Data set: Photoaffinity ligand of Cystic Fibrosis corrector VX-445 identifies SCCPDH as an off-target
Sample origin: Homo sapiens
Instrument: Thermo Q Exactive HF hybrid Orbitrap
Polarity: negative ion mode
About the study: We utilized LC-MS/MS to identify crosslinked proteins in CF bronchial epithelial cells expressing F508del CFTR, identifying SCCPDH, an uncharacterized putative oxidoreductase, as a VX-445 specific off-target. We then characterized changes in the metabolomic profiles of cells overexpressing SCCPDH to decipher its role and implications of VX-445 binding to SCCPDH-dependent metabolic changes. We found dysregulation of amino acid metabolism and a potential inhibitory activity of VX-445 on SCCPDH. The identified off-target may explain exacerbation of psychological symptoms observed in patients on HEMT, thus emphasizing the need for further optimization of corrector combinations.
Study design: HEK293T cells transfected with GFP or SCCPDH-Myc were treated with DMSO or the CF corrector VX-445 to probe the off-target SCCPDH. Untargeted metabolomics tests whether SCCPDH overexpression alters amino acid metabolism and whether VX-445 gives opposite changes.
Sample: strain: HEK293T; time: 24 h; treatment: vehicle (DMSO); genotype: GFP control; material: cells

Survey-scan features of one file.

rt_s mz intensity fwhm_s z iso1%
92 201.076 6.7e4 13 - -
92 145.086 2.6e4 15 - -
93 164.835 2.8e4 7 - -
94 160.841 1.1e5 7 - -
94 162.838 9.5e4 7 - -
94 121.029 3.8e4 13 - -
94 106.040 5.0e4 2 - -
95 101.060 3.0e4 6 - -
95 145.050 2.3e5 6 1 6
95 165.019 1.0e5 13 - -
95 216.981 3.6e4 4 - -
95 240.911 2.4e4 9 - -
95 143.071 7.7e4 8 - -
96 157.050 3.0e4 8 - -
96 136.862 3.2e4 7 - -
97 99.926 2.6e4 17 - -
97 106.040 1.8e5 1 - -
97 115.920 3.3e4 16 - -
99 100.933 9.7e4 42 - -
99 209.045 3.7e4 4 - -
99 117.055 2.3e5 4 1 6
99 136.862 2.4e4 2 - -
100 101.024 1.6e5 4 - -
100 241.989 2.8e4 4 - -
100 131.070 2.6e5 7 - -
100 144.923 3.0e4 24 - -
100 353.004 2.5e4 63 - -
100 106.041 1.8e5 1 - -
101 742.541 4.3e4 6 1 43
101 437.023 3.6e4 59 - -
101 830.594 4.0e4 10 - -
101 106.040 1.6e5 1 - -
101 245.103 1.6e5 5 - -
101 164.035 5.9e4 5 - -
102 226.994 5.1e4 23 - -
102 469.029 3.2e4 25 - -
102 716.525 4.1e4 6 - -
102 391.001 3.8e4 38 - -
102 165.055 3.0e4 6 - -
103 185.962 4.4e4 3 - -
103 804.578 1.3e5 10 1 46
103 797.606 4.5e4 8 1 50
103 106.041 2.5e5 1 - -
103 172.097 4.5e4 5 - -
103 73.029 1.4e5 4 - -
103 209.004 4.4e4 20 - -
103 71.014 3.6e4 4 - -
104 515.015 2.9e4 34 - -
104 212.998 2.5e4 7 - -
104 243.078 4.6e4 8 - -
104 744.556 2.6e4 7 - -
104 132.037 2.4e4 4 - -
104 790.598 2.4e4 11 - -
104 215.092 3.7e4 6 - -
104 219.087 3.5e4 6 - -
104 519.026 2.7e4 16 - -
104 497.024 2.6e4 24 - -
105 87.045 4.8e4 5 - -
105 305.023 3.5e4 22 - -
105 223.020 2.5e4 13 - -
105 199.170 2.4e4 4 - -
105 231.081 8.6e4 4 - -
105 289.012 2.6e4 24 - -
105 413.005 2.5e4 29 - -
105 83.025 1.8e5 4 - -
105 129.018 7.9e4 7 - -
105 323.013 6.0e4 30 - -
105 95.025 3.0e4 9 - -
105 391.289 2.8e4 4 - -
105 214.993 2.5e4 13 - -
105 146.057 6.9e4 6 - -
105 301.012 3.2e4 17 - -
105 231.087 2.9e4 4 - -
106 187.061 1.1e5 6 1 10
106 106.040 7.5e4 2 - -
106 323.107 6.1e4 4 - -
106 243.087 3.8e4 4 - -
106 267.010 4.5e4 11 - -
106 308.089 3.0e4 6 - -
106 419.032 2.7e4 18 - -
106 145.051 5.1e4 4 - -
106 487.020 3.9e4 12 - -
106 136.862 2.8e4 7 - -
106 451.038 2.7e4 20 - -
106 171.011 1.1e5 4 - -
106 503.194 8.9e4 4 - -
106 199.007 4.3e4 5 - -
106 211.105 3.4e4 4 - -
106 748.570 3.0e4 5 - -
106 125.060 2.9e4 4 - -
106 203.092 2.5e4 5 - -
107 553.213 1.4e5 4 1 28
107 267.075 4.4e4 5 - -
107 180.033 3.6e4 6 - -
107 248.095 3.5e4 4 - -
107 782.639 3.4e4 4 1 40
107 197.093 3.3e4 5 - -
107 273.098 3.0e4 6 - -
107 291.099 2.6e5 4 1 13
107 246.091 1.0e5 4 - -
107 281.070 8.9e4 6 - -
107 345.018 7.2e4 6 - -
107 246.083 5.0e4 4 - -
107 432.027 4.2e4 5 1 42
107 99.045 3.6e4 6 - -
107 124.991 3.6e4 2 - -
107 229.134 3.5e4 4 - -
107 229.071 3.4e4 5 - -
107 791.215 2.9e4 4 1 45
107 391.024 2.4e4 7 - -
107 82.954 8.1e4 5 - -
107 313.081 7.0e4 7 - -
107 747.568 5.6e4 6 - -
107 317.007 4.6e4 22 - -
107 528.273 3.1e4 4 - -
107 331.022 3.0e4 9 - -
107 552.273 2.9e4 3 - -
107 202.997 2.4e4 6 - -
108 490.188 2.1e5 3 - -
108 513.176 1.0e5 4 1 31
108 246.093 8.1e4 3 - -
108 115.003 7.6e4 7 - -
108 202.087 7.3e4 3 - -
108 526.165 3.9e4 4 - -
108 381.019 3.7e4 16 - -
108 283.067 3.7e4 5 - -
108 759.278 3.0e4 4 - -
108 220.987 2.6e4 5 - -
108 504.199 2.4e4 4 - -
108 575.016 2.4e4 11 - -
108 232.932 3.5e4 9 - -
108 385.010 2.9e4 19 - -
108 363.029 2.6e4 9 - -
108 599.150 2.4e4 4 - -
108 506.289 8.0e4 4 1 28
108 136.862 3.9e4 3 - -
108 299.016 3.8e4 11 - -
108 235.003 3.6e4 7 - -
108 483.008 3.5e4 27 - -
108 84.951 3.3e4 6 - -
108 252.994 3.1e4 7 - -
108 513.019 2.7e4 13 - -
108 269.005 2.6e4 19 - -
108 187.941 8.5e4 8 - -
108 285.000 5.7e4 7 - -
108 343.070 3.7e4 4 - -
108 136.964 2.6e4 8 - -
108 439.171 2.4e4 4 - -
109 375.156 5.0e4 6 - -
109 438.167 9.1e4 4 - -
109 401.005 4.0e4 35 - -
109 153.981 2.8e4 6 - -
110 132.867 1.5e5 10 - -
110 204.981 4.8e4 12 - -
110 203.111 4.7e4 4 - -
111 74.025 3.9e4 4 - -
111 136.862 4.1e4 6 - -
111 170.045 3.4e4 3 - -
111 354.052 9.2e4 13 - -
112 162.838 4.5e4 3 - -
112 160.841 5.6e4 2 - -
112 197.043 2.8e4 4 - -
113 342.088 4.2e4 10 - -
113 144.066 7.0e4 4 - -
113 214.033 3.4e4 2 - -
113 187.860 1.1e5 2 - -
113 189.857 7.5e4 2 - -
113 195.810 5.3e4 2 - -
113 173.045 4.6e4 4 - -
113 141.867 3.9e4 2 - -
113 143.864 2.5e4 2 - -
114 197.807 5.8e4 3 - -
114 199.804 2.8e4 3 - -
114 106.040 1.3e5 1 - -
115 201.996 3.9e4 4 - -
115 116.071 3.0e4 4 - -
115 233.934 5.5e4 5 - -
115 247.898 3.2e4 2 - -
116 170.987 5.7e4 62 - -
116 158.082 1.7e5 3 1 10
116 236.093 9.4e4 7 1 12
116 216.944 4.4e4 5 - -
116 110.975 2.1e5 5 - -
116 171.066 6.3e4 5 - -
116 438.026 4.7e4 6 - -
116 136.862 3.0e4 3 - -
117 119.023 4.9e4 4 - -
117 106.041 8.9e4 2 - -
117 134.894 3.0e4 11 - -
117 99.009 9.5e4 4 - -
118 178.050 1.4e5 5 1 11
118 286.996 3.4e4 24 - -
118 127.076 2.5e4 4 - -
118 165.019 1.2e5 4 - -
118 121.029 2.6e4 4 - -
118 137.035 1.5e5 3 1 10
118 161.913 1.0e5 8 - -
118 243.893 5.5e4 3 - -
118 298.930 5.0e4 5 - -
118 246.891 2.7e4 8 - -
119 231.943 5.3e4 11 - -
119 431.016 3.2e4 25 - -
119 159.886 6.4e4 8 - -
119 336.993 3.7e4 33 - -
119 248.922 1.1e5 11 - -
119 265.912 4.2e4 8 - -
119 197.906 4.1e4 9 - -
119 115.920 3.9e4 12 - -
119 186.905 3.3e4 8 - -
119 523.003 2.4e4 9 - -
119 103.920 2.6e5 5 - -
119 242.899 1.0e5 9 - -
119 93.046 8.6e4 7 - -
119 249.849 2.9e4 6 - -
120 244.897 1.8e5 9 - -
120 137.035 1.5e5 2 - -
120 209.949 3.8e4 8 - -
120 276.868 2.9e4 3 - -
120 246.895 1.2e5 9 - -
120 106.041 1.1e5 1 - -
120 247.898 5.3e4 9 - -
120 193.910 4.6e4 9 - -
120 207.918 2.5e4 13 - -
120 213.916 9.9e4 10 - -
120 421.012 2.4e4 2 - -
121 239.903 2.7e5 10 - -
121 149.912 5.4e4 9 - -
121 336.879 4.9e4 7 - -
121 250.892 2.6e4 8 - -
121 110.975 1.8e5 4 - -
121 103.920 2.5e5 3 - -
121 242.896 5.3e4 9 - -
122 249.892 9.6e4 9 - -
122 124.983 2.8e4 7 - -
122 590.381 4.5e4 9 - -
122 136.862 3.8e4 5 - -
122 106.041 5.9e4 2 - -
122 316.921 4.0e4 9 - -
123 497.168 6.8e4 20 - -
123 310.967 5.1e4 7 - -
123 308.966 3.2e4 7 - -
123 122.893 8.8e4 7 - -
124 170.883 3.0e4 8 - -
124 224.908 2.9e4 7 - -
125 216.877 1.7e5 14 - -
125 181.050 1.2e5 9 - -
125 168.886 9.3e4 14 - -
125 212.884 3.8e4 8 - -
125 132.867 1.7e5 9 - -
125 124.890 3.5e4 9 - -
125 186.897 2.6e4 8 - -
126 333.092 5.1e4 15 - -
127 106.041 1.3e5 1 - -
127 187.860 8.4e4 5 - -
127 189.858 4.8e4 6 - -
127 136.862 4.6e4 8 - -
127 400.014 3.6e4 3 - -
127 134.864 9.3e4 9 - -
127 134.865 6.2e4 10 - -
127 141.867 3.5e4 4 - -
127 398.014 3.0e4 3 - -
128 195.810 4.3e4 3 - -
128 188.092 1.5e5 6 - -
128 303.081 5.8e4 3 - -
128 197.807 5.2e4 5 - -
128 332.096 3.7e4 4 - -
128 322.077 3.2e4 4 - -
128 437.214 1.2e5 3 1 23
128 146.082 4.2e4 4 - -
128 80.965 4.1e4 9 - -
128 307.095 3.3e4 3 - -
128 246.095 2.8e4 4 - -
128 152.116 2.5e4 5 - -
128 199.805 2.4e4 4 - -
129 370.995 2.7e4 5 - -
129 286.091 5.4e4 5 - -
129 330.137 2.6e4 4 - -
129 445.200 3.4e4 4 - -
129 459.196 2.5e4 3 - -
129 129.036 5.2e4 7 - -
129 88.040 4.0e4 5 - -
130 243.103 6.9e4 5 - -
130 287.110 3.5e4 5 - -
130 103.040 1.8e5 8 - -
130 332.114 5.9e4 4 - -
130 288.107 7.9e4 5 - -
130 331.117 4.6e4 4 - -
130 160.935 4.4e4 18 - -
131 217.050 7.0e4 6 - -
131 202.038 3.2e4 3 - -
131 216.054 4.9e4 6 - -
131 87.009 7.7e4 6 1 13
132 302.900 4.0e4 9 - -
132 114.019 2.4e4 9 - -
133 300.903 6.1e4 8 - -
133 106.040 1.1e5 1 - -
133 179.014 4.5e4 6 - -
133 264.053 3.0e4 8 - -
133 207.018 2.8e4 10 - -
134 166.050 7.9e4 16 - -
134 98.061 6.0e4 7 - -
134 175.020 4.1e4 8 - -
134 133.011 1.9e5 5 - -
134 135.010 1.3e5 6 - -
134 202.019 1.3e5 9 - -
134 87.009 7.6e4 1 - -
134 151.022 6.1e4 12 - -
134 261.042 5.1e4 8 - -
134 306.045 3.2e4 8 - -
134 228.030 3.2e4 7 - -
134 245.030 2.9e4 8 - -
134 249.021 2.4e5 9 - -
134 203.021 2.3e5 11 1 4
134 131.013 2.0e5 12 - -
134 130.016 1.5e5 11 - -
134 232.012 1.0e5 9 - -
134 132.015 1.0e5 13 - -
134 247.028 7.6e4 9 - -
134 246.026 5.3e4 8 - -
134 129.020 3.9e4 11 - -
134 164.983 2.4e4 14 - -
135 218.031 1.0e5 8 1 18
135 263.034 5.0e4 8 - -
135 201.022 4.6e4 9 - -
135 174.024 4.3e4 8 - -
135 277.016 2.4e4 8 - -
135 203.015 1.3e5 9 - -
135 233.009 1.3e5 8 - -
135 157.015 7.7e4 11 - -
135 87.009 6.1e4 3 - -
135 150.026 3.2e4 10 - -
135 104.021 2.6e5 12 - -
135 248.024 2.2e5 9 - -
135 133.011 2.1e5 9 1 15
135 219.027 7.9e4 9 - -
135 221.026 5.0e4 9 - -
135 276.019 2.6e4 8 - -
135 231.016 2.5e4 9 - -
135 573.391 1.5e5 20 - -
135 89.005 1.1e5 10 - -
135 202.024 2.4e4 8 - -
136 262.038 7.5e4 8 - -
136 202.038 5.2e4 5 - -
136 217.034 5.1e4 9 - -
136 247.023 3.8e4 8 - -
136 116.999 3.6e4 12 - -
136 132.012 2.9e4 15 - -
136 221.023 2.8e4 13 - -
136 177.018 6.2e4 11 - -
136 88.009 2.8e4 14 - -
136 176.022 4.7e4 10 - -
136 220.029 5.2e4 8 - -
136 574.394 4.9e4 19 1 22
136 220.026 3.6e4 12 - -
136 103.024 3.3e4 13 - -
136 141.036 3.1e4 12 - -
136 275.037 2.7e4 6 - -
137 526.166 2.1e5 8 - -
137 231.029 1.2e5 7 - -
137 203.054 4.8e4 12 - -
137 230.033 8.8e4 7 - -
137 274.040 2.7e4 6 - -
137 136.862 2.6e4 6 - -
137 73.029 4.1e4 7 - -
137 117.018 9.4e4 8 - -
137 527.169 6.9e4 6 1 15
137 157.050 2.6e4 6 - -
138 116.034 6.5e4 5 - -
138 207.009 2.7e4 9 - -
139 205.033 3.3e4 5 - -
139 202.057 2.6e4 11 - -
139 137.035 2.4e4 6 - -
139 87.009 5.9e4 2 - -
139 116.043 4.1e4 12 - -
140 106.040 9.5e4 2 - -
140 133.009 3.3e4 16 - -
140 220.065 3.0e4 7 - -
140 124.121 5.6e4 5 - -
141 145.050 7.6e4 9 - -
141 160.841 5.4e4 16 - -
141 136.862 2.6e4 5 - -
141 106.040 1.6e5 1 - -
141 178.018 3.7e4 15 - -
142 171.046 3.3e4 6 - -
142 183.027 2.5e4 12 - -
142 259.061 2.4e4 7 - -
142 135.010 8.0e4 3 - -
143 170.082 2.4e4 4 - -
143 162.838 5.3e4 16 - -
144 247.041 5.2e4 1 - -
144 246.045 5.1e4 1 - -
144 159.027 1.5e5 2 1 17
144 133.031 1.1e5 1 - -
144 201.042 9.5e4 1 - -
144 158.031 7.6e4 2 - -
144 237.005 7.5e4 2 - -
144 177.038 6.1e4 1 - -
144 171.946 3.9e4 2 - -
144 236.009 3.9e4 2 - -
144 176.041 3.2e4 1 - -
